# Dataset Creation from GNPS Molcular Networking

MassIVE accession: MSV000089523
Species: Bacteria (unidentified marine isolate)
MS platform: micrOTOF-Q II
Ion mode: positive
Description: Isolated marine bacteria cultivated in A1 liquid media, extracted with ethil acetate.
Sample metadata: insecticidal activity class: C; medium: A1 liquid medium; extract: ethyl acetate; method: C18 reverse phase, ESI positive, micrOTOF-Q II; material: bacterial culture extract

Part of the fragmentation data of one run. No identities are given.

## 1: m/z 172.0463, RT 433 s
99.022, 0.12
102.034, 0.03
103.033, 0.04
112.021, 0.34
113.027, 0.38
114.028, 0.07
115.041, 0.08
126.036, 1.00
127.045, 0.07
128.059, 0.04
129.044, 0.04
144.042, 0.04

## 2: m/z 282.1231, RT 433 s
93.058, 0.21
104.054, 0.28
113.063, 0.25
115.054, 0.25
119.040, 0.36
122.095, 0.24
124.077, 0.39
128.052, 0.22
129.099, 0.22
130.067, 1.00
133.082, 0.22
146.058, 0.24
153.059, 0.22
154.066, 0.28
167.093, 0.25
264.146, 0.37
266.105, 0.22
267.114, 0.59

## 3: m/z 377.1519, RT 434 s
87.018, 0.05
110.074, 0.06
123.081, 0.05
130.057, 0.18
133.047, 0.05
135.061, 0.08
216.090, 0.04
264.099, 0.04
267.159, 0.05
297.137, 0.08
326.190, 0.04
341.098, 0.05
345.131, 0.49
346.133, 0.29
359.140, 0.07
360.161, 0.08
375.166, 0.15
377.149, 1.00

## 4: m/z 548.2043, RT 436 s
107.055, 0.37
122.074, 0.39
130.062, 0.66
135.046, 0.33
262.123, 0.36
269.229, 0.37
285.107, 0.49
288.082, 0.36
289.125, 0.33
290.125, 0.51
316.125, 0.36
327.106, 0.33
329.104, 0.43
338.135, 0.33
356.063, 0.33
414.140, 0.34
530.246, 1.00
532.241, 0.33

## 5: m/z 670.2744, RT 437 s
98.053, 0.23
120.077, 0.51
280.097, 1.00
280.200, 0.41
282.108, 0.24
292.150, 0.24
299.090, 0.26
302.048, 0.30
314.106, 0.26
317.071, 0.51
321.129, 0.44
359.047, 0.24
407.181, 0.24
410.151, 0.38
413.162, 0.63
431.089, 0.51
579.509, 0.33
628.280, 0.24

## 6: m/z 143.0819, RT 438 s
96.041, 0.35
98.004, 0.30
112.017, 1.00
113.048, 0.20
126.024, 0.17

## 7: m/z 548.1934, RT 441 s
123.085, 0.60
131.072, 0.62
158.056, 0.78
254.117, 0.55
261.117, 0.73
283.104, 0.69
286.131, 0.99
287.103, 0.54
287.191, 0.60
288.130, 0.91
292.103, 0.56
314.146, 0.65
325.182, 0.57
369.119, 0.55
370.141, 0.55
433.167, 0.76
529.297, 0.64
530.218, 1.00

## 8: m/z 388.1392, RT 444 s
91.051, 0.04
108.047, 0.05
121.067, 0.03
122.061, 0.05
126.056, 0.03
130.068, 0.05
158.059, 0.03
170.878, 0.03
218.134, 0.03
262.110, 0.03
270.114, 0.03
317.076, 0.06
345.116, 0.04
352.043, 0.03
355.179, 0.06
369.088, 0.03
386.174, 0.12
388.142, 1.00

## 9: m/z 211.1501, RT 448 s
97.041, 0.12
98.052, 0.32
108.075, 0.11
109.083, 0.10
110.060, 0.17
112.025, 0.08
113.067, 0.09
114.090, 1.00
115.057, 0.23
125.067, 0.14
126.045, 0.08
127.085, 0.13
138.126, 0.42
153.061, 0.11
154.074, 0.28
155.151, 0.15
183.151, 0.15
211.147, 0.12

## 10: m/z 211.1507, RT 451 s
96.075, 0.06
97.048, 0.07
98.051, 0.45
99.060, 0.05
108.079, 0.07
109.084, 0.13
112.024, 0.14
113.065, 0.11
114.090, 1.00
125.065, 0.06
137.070, 0.07
138.127, 0.36
139.129, 0.05
153.062, 0.10
154.071, 0.22
155.079, 0.08
155.153, 0.10
183.148, 0.14

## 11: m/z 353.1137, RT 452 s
111.044, 0.04
265.142, 0.03
267.083, 0.08
268.087, 0.04
280.071, 0.03
281.133, 0.03
283.069, 0.04
285.096, 0.03
291.140, 0.03
306.108, 0.03
309.152, 0.02
311.070, 0.06
319.158, 0.03
329.077, 0.16
334.131, 0.04
336.137, 0.02
351.149, 0.08
353.112, 1.00

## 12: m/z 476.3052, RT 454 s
117.051, 0.03
133.087, 0.09
265.112, 0.05
283.172, 0.06
300.135, 0.05
309.193, 0.05
327.210, 0.06
344.193, 0.03
353.205, 0.03
371.222, 0.13
415.255, 0.10
432.174, 0.04
444.161, 0.03
459.277, 1.00
460.278, 0.38
461.282, 0.05
474.250, 0.04

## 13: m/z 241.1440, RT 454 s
114.048, 0.06
115.052, 0.59
116.055, 0.06
126.035, 0.34
127.050, 0.11
128.053, 0.11
129.054, 0.06
130.065, 0.15
140.052, 0.12
146.066, 0.07
154.065, 1.00
155.067, 0.63
156.070, 0.08
168.071, 0.05
181.075, 0.51
182.085, 0.58
183.089, 0.07
223.125, 0.09

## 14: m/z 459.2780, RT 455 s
133.083, 0.24
136.051, 0.35
139.053, 0.16
268.103, 0.21
312.121, 0.20
329.086, 0.27
334.124, 0.15
340.109, 0.18
359.074, 0.15
380.144, 0.19
391.155, 0.22
397.066, 0.19
413.151, 0.18
429.128, 0.17
441.177, 0.18
442.179, 0.33
457.152, 1.00
457.317, 0.21

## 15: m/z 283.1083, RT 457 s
94.060, 0.14
115.049, 0.51
123.078, 0.16
128.050, 0.11
130.064, 0.19
134.064, 0.10
136.047, 0.11
140.045, 0.12
147.092, 0.20
184.075, 0.10
253.101, 0.54
263.099, 0.16
264.111, 0.13
265.104, 0.26
266.090, 0.23
267.109, 1.00
268.115, 0.12
281.110, 0.18

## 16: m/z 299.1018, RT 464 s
103.048, 0.12
106.059, 0.10
113.067, 0.11
120.082, 0.08
128.049, 0.09
130.064, 0.32
132.042, 0.24
139.093, 0.05
146.059, 0.17
154.067, 0.20
155.066, 0.07
181.080, 0.10
254.142, 0.04
264.125, 0.05
272.134, 0.06
282.122, 1.00
283.113, 0.52
297.108, 0.07

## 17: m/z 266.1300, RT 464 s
91.052, 0.02
96.060, 0.02
98.054, 0.03
102.037, 0.02
112.042, 0.02
115.043, 0.02
120.053, 0.02
122.061, 0.03
130.064, 0.11
145.071, 0.02
153.057, 0.07
154.062, 0.23
155.061, 0.06
181.078, 0.05
182.078, 0.03
246.227, 0.02
252.066, 0.03
266.129, 1.00

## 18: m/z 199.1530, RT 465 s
94.063, 0.42
102.106, 0.45
103.053, 0.35
105.067, 0.56
110.009, 0.13
112.086, 0.39
115.049, 1.00
115.898, 0.12
116.046, 0.43
117.065, 0.37
119.089, 0.35
120.055, 0.28
120.133, 0.17
121.059, 0.28
130.056, 0.28
131.066, 0.35
155.115, 0.26
168.050, 0.24

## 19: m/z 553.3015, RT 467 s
107.047, 0.26
136.072, 0.15
277.152, 1.00
278.156, 0.13
328.156, 0.03
551.193, 0.03

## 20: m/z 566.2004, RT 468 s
283.054, 0.11
300.136, 0.18
310.056, 0.44
314.069, 0.12
340.110, 0.12
347.110, 0.13
354.060, 0.18
356.064, 1.00
357.054, 0.19
397.083, 0.33
410.077, 0.11
473.474, 0.12
474.169, 0.22
476.198, 0.13
520.201, 0.20
538.199, 0.24
539.209, 0.22
563.213, 0.12

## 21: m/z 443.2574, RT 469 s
97.997, 0.29
111.053, 0.37
138.014, 0.32
233.126, 0.44
273.094, 0.26
274.159, 0.63
275.144, 0.26
281.089, 0.32
305.125, 0.30
327.078, 0.27
338.235, 0.26
340.117, 0.32
375.159, 0.26
384.077, 0.26
395.177, 0.31
407.987, 0.31
424.164, 0.33
441.154, 1.00

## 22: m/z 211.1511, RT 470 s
98.055, 0.45
99.057, 0.05
108.076, 0.04
110.056, 0.06
113.066, 0.04
114.089, 1.00
115.089, 0.09
125.070, 0.04
127.083, 0.09
137.068, 0.05
138.126, 0.28
139.127, 0.03
140.047, 0.04
153.067, 0.06
154.075, 0.08
155.152, 0.10
166.118, 0.05
183.149, 0.08

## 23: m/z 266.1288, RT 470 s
97.998, 0.04
103.050, 0.05
108.065, 0.04
110.079, 0.05
122.014, 0.04
123.084, 0.09
129.050, 0.04
130.057, 0.05
131.085, 0.04
144.064, 0.06
145.056, 0.04
154.066, 0.11
168.073, 0.04
169.086, 0.05
190.062, 0.04
247.102, 0.04
264.085, 0.06
266.125, 1.00

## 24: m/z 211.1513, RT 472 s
94.061, 0.05
96.073, 0.03
97.072, 0.04
98.055, 0.30
108.078, 0.04
110.058, 0.07
114.090, 1.00
115.091, 0.05
125.069, 0.04
127.086, 0.10
137.067, 0.04
138.125, 0.23
139.131, 0.03
153.067, 0.06
154.074, 0.04
155.152, 0.06
166.124, 0.03
183.155, 0.06

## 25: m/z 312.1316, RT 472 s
95.030, 0.33
103.049, 0.20
106.063, 0.22
109.046, 0.21
115.054, 0.52
118.063, 0.31
125.069, 0.54
130.059, 0.22
132.075, 0.30
134.054, 1.00
135.066, 0.60
266.122, 0.39
267.101, 0.26
283.109, 0.25
284.131, 0.32
293.100, 0.40
294.048, 0.26
295.141, 0.28

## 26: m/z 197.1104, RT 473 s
103.054, 0.25
107.057, 0.09
108.037, 0.28
111.055, 0.09
113.048, 0.29
114.039, 0.26
115.053, 0.73
116.055, 0.18
124.062, 0.10
128.057, 0.13
130.067, 0.18
135.069, 0.11
140.053, 0.14
141.054, 0.14
154.064, 1.00
155.070, 0.16
181.072, 0.19
182.081, 0.14

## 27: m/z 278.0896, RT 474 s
91.050, 0.06
96.041, 0.04
103.050, 0.06
107.052, 0.13
115.049, 0.14
117.059, 0.04
118.059, 0.04
120.074, 0.05
121.071, 0.08
128.042, 0.05
154.065, 0.04
156.055, 0.04
157.085, 0.04
260.069, 0.04
261.069, 0.11
262.070, 0.05
276.113, 0.06
278.091, 1.00

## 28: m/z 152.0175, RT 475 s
93.018, 0.05
97.005, 0.35
97.997, 0.08
106.990, 0.15
109.003, 0.03
121.041, 0.21
124.024, 0.17
124.924, 0.10
134.001, 0.27
138.075, 0.15
152.016, 1.00

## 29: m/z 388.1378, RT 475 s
91.048, 0.02
96.037, 0.01
108.043, 0.13
109.052, 0.02
122.075, 0.01
126.053, 0.03
298.106, 0.01
368.113, 0.01
369.170, 0.01
370.168, 0.01
372.166, 0.01
386.009, 0.01
386.158, 0.01
388.139, 1.00

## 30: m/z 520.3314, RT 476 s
133.086, 0.14
283.170, 0.04
309.179, 0.04
311.102, 0.09
312.136, 0.04
327.214, 0.03
353.223, 0.06
371.219, 0.05
415.251, 0.05
459.276, 0.04
503.306, 1.00
504.311, 0.14
505.292, 0.07
518.197, 0.04
520.329, 0.18

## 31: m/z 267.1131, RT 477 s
91.049, 0.66
95.060, 0.74
103.060, 0.43
105.037, 0.57
106.054, 0.32
108.033, 0.44
108.089, 0.50
117.076, 0.39
119.029, 0.61
123.072, 0.50
136.061, 0.43
139.082, 0.53
140.047, 0.96
147.091, 0.36
150.034, 0.66
154.059, 1.00
193.068, 0.48
265.114, 0.48

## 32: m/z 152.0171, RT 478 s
94.034, 0.03
95.992, 0.06
97.006, 0.33
98.009, 0.12
100.877, 0.01
107.956, 0.04
108.047, 0.06
110.079, 0.05
111.048, 0.06
119.039, 0.04
121.031, 0.04
123.085, 0.07
123.926, 0.02
123.995, 0.05
125.005, 0.25
134.003, 0.17
135.018, 0.05
152.018, 1.00

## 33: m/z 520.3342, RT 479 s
89.056, 0.03
107.047, 0.03
133.087, 0.15
283.177, 0.04
300.139, 0.05
309.190, 0.09
327.196, 0.05
371.216, 0.05
415.255, 0.09
428.180, 0.03
459.292, 0.11
503.302, 1.00
504.314, 0.12
505.305, 0.05

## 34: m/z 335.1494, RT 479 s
100.037, 0.02
123.077, 0.05
130.066, 0.04
131.067, 0.03
154.061, 0.07
158.051, 0.03
181.074, 0.04
259.116, 0.03
269.112, 0.03
285.121, 0.03
288.106, 0.04
301.074, 0.05
313.120, 0.03
317.143, 0.05
319.199, 0.04
331.117, 0.04
333.115, 0.19
335.146, 1.00

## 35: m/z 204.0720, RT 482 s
89.037, 0.19
94.025, 0.10
95.084, 0.10
102.062, 0.08
104.049, 0.10
105.050, 0.08
109.878, 0.10
110.065, 0.14
116.051, 1.00
117.083, 0.11
118.062, 0.09
127.044, 0.08
128.049, 0.16
129.048, 0.07
133.068, 0.08
134.068, 0.09
135.062, 0.11
162.045, 0.10

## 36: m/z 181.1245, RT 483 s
95.060, 0.32
96.055, 0.22
104.047, 0.22
106.061, 0.18
108.034, 0.20
108.116, 0.16
109.089, 0.16
115.053, 1.00
116.045, 0.16
117.058, 0.16
121.070, 0.26
122.092, 0.22
123.064, 0.23
124.107, 0.21
133.074, 0.58
147.090, 0.20
163.123, 0.26
164.125, 0.25

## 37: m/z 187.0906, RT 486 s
90.038, 0.32
92.036, 0.21
93.065, 0.31
102.046, 0.27
104.046, 0.43
106.071, 0.20
115.055, 1.00
116.054, 0.75
117.067, 0.36
118.061, 0.51
127.054, 0.32
130.051, 0.89
131.059, 0.40
134.061, 0.39
135.065, 0.22
144.067, 0.27
145.063, 0.33
146.063, 0.22

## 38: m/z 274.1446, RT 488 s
95.016, 0.05
96.076, 0.04
105.060, 0.05
108.041, 0.10
110.075, 0.04
115.052, 0.04
118.055, 0.09
123.060, 0.04
128.068, 0.04
133.049, 0.04
143.079, 0.05
146.063, 0.07
180.095, 0.04
240.101, 0.10
241.112, 0.07
256.133, 1.00
257.132, 0.28
272.199, 0.04

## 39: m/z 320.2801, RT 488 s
103.049, 0.44
107.046, 0.67
118.061, 0.34
122.083, 0.33
130.061, 1.00
146.059, 0.56
148.041, 0.47
158.062, 0.44
255.117, 0.68
272.144, 0.57
276.114, 0.33
280.147, 0.35
289.153, 0.80
300.144, 0.95
301.140, 0.56
302.250, 0.32
304.105, 0.32
318.176, 0.69

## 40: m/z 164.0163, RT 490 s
92.983, 0.06
93.059, 0.13
94.061, 0.25
103.057, 0.30
103.857, 0.05
105.063, 1.00
106.064, 0.52
109.072, 0.14
115.053, 0.14
120.068, 0.15
130.069, 0.20
133.046, 0.05
136.025, 0.21
137.018, 0.08
148.085, 0.17

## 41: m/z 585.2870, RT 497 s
122.101, 0.03
247.135, 0.03
292.165, 0.03
295.054, 0.03
301.121, 0.03
328.074, 0.03
373.167, 0.03
375.082, 0.04
399.163, 0.03
405.168, 0.04
411.157, 0.03
439.106, 0.03
469.305, 0.03
498.723, 0.03
565.481, 0.03
569.222, 0.03
583.255, 0.08
585.283, 1.00

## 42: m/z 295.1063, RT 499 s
105.074, 0.08
114.954, 0.06
115.057, 0.07
122.069, 0.08
124.073, 0.06
130.068, 0.09
154.054, 0.05
259.087, 0.21
261.096, 0.06
266.205, 0.05
267.098, 0.05
276.066, 0.06
277.094, 1.00
278.097, 0.33
279.074, 0.06
279.144, 0.09
293.111, 0.10
295.105, 0.44

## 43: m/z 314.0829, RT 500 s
99.051, 0.17
103.061, 0.33
106.059, 0.21
130.063, 0.32
170.079, 0.19
257.096, 0.19
265.099, 0.22
279.072, 0.25
280.080, 0.28
284.133, 0.29
285.188, 0.23
294.085, 0.18
295.096, 0.19
296.115, 0.32
297.149, 0.19
298.182, 0.20
299.085, 0.19
312.143, 1.00

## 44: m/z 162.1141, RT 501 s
54.247, 0.09
57.749, 0.30
103.047, 0.26
105.070, 1.00
106.828, 0.05
132.080, 0.22

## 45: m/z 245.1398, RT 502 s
91.051, 0.06
97.053, 0.03
98.055, 0.28
103.052, 0.85
104.058, 0.11
105.064, 0.11
112.026, 0.06
119.064, 0.04
120.078, 1.00
121.081, 0.14
125.067, 0.06
131.052, 0.04
153.067, 0.05
154.073, 0.14

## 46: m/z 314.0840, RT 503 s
101.065, 0.28
130.055, 0.49
145.066, 0.34
146.056, 0.26
150.046, 0.28
158.060, 0.31
269.079, 0.36
270.109, 0.47
272.095, 0.28
283.088, 0.52
284.083, 0.61
287.130, 0.28
295.113, 0.28
296.152, 0.50
297.125, 0.43
300.103, 0.25
302.082, 0.28
312.140, 1.00

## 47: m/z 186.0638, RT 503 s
95.052, 0.04
97.007, 0.05
98.008, 0.08
99.026, 0.04
112.020, 1.00
113.027, 0.83
114.008, 0.09
115.035, 0.03
120.055, 0.04
126.034, 0.11
136.015, 0.05
140.043, 0.03
144.052, 0.14
155.063, 0.03
180.085, 0.04
186.067, 0.03

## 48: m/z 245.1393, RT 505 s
91.050, 0.04
98.053, 0.15
103.052, 0.48
104.056, 0.07
105.072, 0.04
112.030, 0.04
120.079, 1.00
121.082, 0.09
125.068, 0.05
131.048, 0.04
137.069, 0.04
153.068, 0.06
154.073, 0.20

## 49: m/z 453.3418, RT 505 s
100.109, 0.12
111.052, 0.02
120.081, 0.03
126.046, 0.02
126.091, 0.02
128.066, 0.02
314.091, 0.02
323.163, 0.02
336.224, 0.03
363.147, 0.02
392.213, 0.02
393.141, 0.02
410.196, 0.02
421.099, 0.02
435.331, 0.31
436.322, 0.04
451.239, 0.02
453.340, 1.00

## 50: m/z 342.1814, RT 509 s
109.081, 0.66
121.067, 0.43
123.053, 0.38
158.054, 0.38
170.061, 0.48
252.118, 0.40
283.119, 0.43
295.170, 0.52
296.065, 0.41
297.137, 0.57
298.178, 0.71
299.180, 0.39
300.134, 0.55
305.148, 0.43
313.288, 0.50
325.133, 0.55
326.119, 0.81
340.169, 1.00

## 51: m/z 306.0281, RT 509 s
109.078, 0.28
123.097, 0.18
137.069, 0.22
146.059, 0.18
258.985, 0.19
263.081, 0.27
272.075, 0.18
272.991, 0.66
273.120, 0.22
274.006, 0.64
286.166, 0.25
287.130, 0.47
288.149, 0.35
289.028, 0.31
290.154, 0.29
290.999, 0.38
304.161, 0.22
306.031, 1.00

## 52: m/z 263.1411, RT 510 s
92.071, 0.06
94.068, 0.13
104.047, 0.07
106.063, 0.14
107.058, 0.14
108.059, 0.13
109.053, 0.13
113.064, 0.08
115.082, 0.11
117.067, 0.08
120.081, 0.07
121.078, 0.07
125.073, 0.08
130.072, 0.09
132.037, 0.07
133.075, 0.10
190.083, 0.07
263.139, 1.00

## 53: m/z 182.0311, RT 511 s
95.051, 0.36
96.002, 0.41
96.997, 0.39
104.057, 0.33
106.059, 0.49
107.047, 0.36
107.999, 0.30
109.009, 0.61
110.087, 0.32
113.957, 0.33
115.049, 0.68
119.065, 0.41
120.043, 0.41
121.064, 0.32
128.050, 0.34
137.100, 0.30
164.019, 1.00
166.066, 0.32

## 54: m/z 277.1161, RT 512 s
103.050, 0.11
104.053, 0.09
105.048, 0.03
115.051, 0.04
128.044, 0.04
130.064, 1.00
131.062, 0.07
132.045, 0.17
136.053, 0.04
157.077, 0.12
158.080, 0.05
218.081, 0.04
258.115, 0.03

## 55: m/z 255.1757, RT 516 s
91.049, 0.11
93.032, 0.07
97.066, 0.09
98.058, 0.21
106.062, 0.13
108.069, 0.11
110.069, 0.07
117.072, 0.08
122.001, 0.09
130.052, 0.08
130.119, 1.00
131.133, 0.08
133.074, 0.09
138.130, 0.07
139.081, 0.08
166.126, 0.11
168.969, 0.08
253.137, 0.24

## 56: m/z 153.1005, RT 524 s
95.056, 0.62
98.051, 0.21
105.042, 0.45
105.094, 0.33
106.065, 1.00
107.066, 0.23
108.044, 0.43
109.061, 0.25
123.058, 0.26
124.073, 0.39
124.947, 0.05
132.035, 0.40
133.038, 0.08
134.056, 0.32
135.052, 0.10

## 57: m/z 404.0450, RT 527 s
122.063, 0.37
130.077, 0.26
200.030, 0.20
250.062, 0.21
256.981, 0.20
265.092, 0.22
269.159, 0.20
288.086, 0.32
331.176, 0.24
344.178, 0.25
364.053, 0.40
367.116, 0.21
372.123, 0.21
375.051, 1.00
385.125, 0.28
387.033, 0.24
388.175, 0.20
402.163, 0.72

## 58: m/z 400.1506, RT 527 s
95.048, 0.08
98.094, 0.08
99.088, 0.08
108.045, 1.00
126.044, 0.11
130.057, 0.11
149.067, 0.13
163.117, 0.08
261.122, 0.08
265.075, 0.08
269.000, 0.08
310.100, 0.11
319.036, 0.08
340.099, 0.08
364.133, 0.12
382.147, 0.19
383.184, 0.13
398.172, 0.11

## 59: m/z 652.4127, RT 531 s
133.079, 0.08
309.186, 0.04
327.200, 0.03
353.219, 0.04
367.158, 0.05
397.261, 0.03
439.147, 0.04
547.342, 0.05
591.351, 0.07
635.379, 1.00
636.389, 0.30
637.385, 0.06
644.831, 0.04
650.280, 0.03
652.409, 0.81

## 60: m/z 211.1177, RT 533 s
98.056, 0.10
102.042, 0.04
115.054, 0.74
116.060, 0.07
127.065, 0.05
128.053, 0.16
129.055, 0.18
130.062, 0.12
132.057, 0.07
135.092, 0.04
140.049, 0.16
142.065, 0.06
154.064, 1.00
155.073, 0.41
168.066, 0.04
181.075, 0.26
182.084, 0.20
183.078, 0.05

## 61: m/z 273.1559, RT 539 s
106.056, 0.16
107.045, 1.00
108.047, 0.18
110.084, 0.16
112.067, 0.15
115.048, 0.14
123.118, 0.15
129.050, 0.12
130.058, 0.16
141.061, 0.13
142.071, 0.18
189.056, 0.14
234.101, 0.17
253.092, 0.15
257.094, 0.30
257.188, 0.18
269.099, 0.21
271.115, 0.27

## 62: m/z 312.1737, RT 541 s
97.034, 0.13
109.072, 0.30
115.044, 0.11
125.069, 0.62
130.061, 0.29
136.046, 0.14
137.078, 0.11
146.062, 0.30
158.051, 0.16
169.087, 0.13
266.127, 0.15
281.092, 0.78
282.096, 0.26
284.174, 1.00
285.175, 0.24
294.133, 0.28
295.114, 0.13
310.160, 0.15

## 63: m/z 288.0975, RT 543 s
98.057, 0.35
103.053, 0.52
105.074, 0.46
109.094, 0.19
115.070, 0.18
117.056, 0.46
118.059, 0.20
120.076, 0.49
132.089, 0.45
140.050, 0.32
243.108, 0.21
268.104, 1.00
269.103, 0.47
270.114, 0.17
271.124, 0.36
272.093, 0.50
275.101, 0.24
286.134, 0.47

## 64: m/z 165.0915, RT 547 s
93.051, 0.05
103.067, 0.13
104.056, 0.08
105.065, 1.00
106.067, 0.14
107.068, 0.11
109.058, 0.08
111.053, 0.13
120.055, 0.09
125.089, 0.11

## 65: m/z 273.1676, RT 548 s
76.888, 0.01
92.041, 0.01
96.065, 0.02
104.031, 0.01
105.075, 0.02
107.042, 0.02
111.026, 0.01
111.983, 0.01
112.077, 0.01
117.048, 0.01
120.045, 0.02
130.089, 0.02
143.059, 0.01
253.087, 0.03
255.074, 0.02
256.146, 0.01
271.141, 0.10
273.166, 1.00

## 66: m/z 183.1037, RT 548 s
91.043, 0.11
101.023, 0.29
105.079, 0.10
106.949, 0.07
107.052, 1.00
109.053, 0.27
115.048, 0.30
116.066, 0.32
119.081, 0.39
122.998, 0.21
123.078, 0.21
124.123, 0.28
133.071, 0.25
158.064, 0.16

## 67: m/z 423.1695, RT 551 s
115.058, 0.05
130.059, 0.18
143.071, 0.09
265.092, 0.05
266.119, 1.00
267.114, 0.26
301.114, 0.05
320.124, 0.06
369.155, 0.06
371.184, 0.05
391.220, 0.05
406.133, 0.05
407.119, 0.05
408.252, 0.05
409.263, 0.08
410.260, 0.08
421.196, 0.16
423.171, 0.80

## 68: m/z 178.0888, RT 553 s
89.036, 0.18
91.048, 0.10
95.033, 0.21
104.045, 0.43
105.055, 0.21
106.064, 0.70
107.056, 0.15
108.041, 0.47
109.041, 0.11
115.057, 0.16
116.043, 0.17
117.056, 0.71
119.060, 0.13
120.044, 0.23
130.064, 0.15
133.052, 0.38
134.059, 1.00
135.065, 0.33

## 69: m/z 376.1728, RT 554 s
91.047, 0.27
106.063, 0.29
109.070, 0.26
123.072, 0.34
125.068, 0.32
130.071, 0.34
256.092, 0.36
257.099, 0.40
298.041, 0.49
300.103, 0.31
340.218, 0.58
348.140, 0.45
357.158, 0.48
358.230, 0.71
359.239, 0.39
360.112, 1.00
361.106, 0.33
374.195, 0.70

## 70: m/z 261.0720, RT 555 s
92.059, 0.46
97.009, 0.47
103.057, 0.56
106.991, 0.52
107.052, 0.61
109.029, 0.57
111.041, 0.58
115.052, 0.73
117.054, 1.00
118.074, 0.50
120.088, 0.60
121.058, 0.43
128.054, 0.88
140.049, 0.63
146.067, 0.75
147.068, 0.49
155.071, 0.54
259.181, 0.47

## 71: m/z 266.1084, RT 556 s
91.052, 0.37
98.975, 0.38
105.034, 0.40
107.067, 0.45
110.063, 0.41
113.029, 0.38
115.015, 0.38
115.073, 0.45
117.079, 1.00
118.064, 0.57
119.017, 0.38
119.084, 0.50
122.062, 0.40
134.034, 0.40
140.052, 0.75
141.044, 0.39
146.057, 0.75
264.131, 0.47

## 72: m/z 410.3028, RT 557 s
98.092, 0.05
121.067, 0.03
262.109, 0.03
264.109, 0.03
286.151, 0.02
301.195, 0.04
343.146, 0.03
367.271, 0.04
376.139, 0.03
378.141, 0.03
391.108, 0.02
392.206, 0.03
393.129, 0.03
395.283, 0.19
396.285, 0.05
397.283, 0.02
408.215, 0.05
410.302, 1.00

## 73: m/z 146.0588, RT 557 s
100.127, 0.29
112.017, 1.00
117.055, 0.54
128.030, 0.57

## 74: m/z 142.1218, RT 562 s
112.021, 0.47
112.955, 0.20
113.026, 1.00
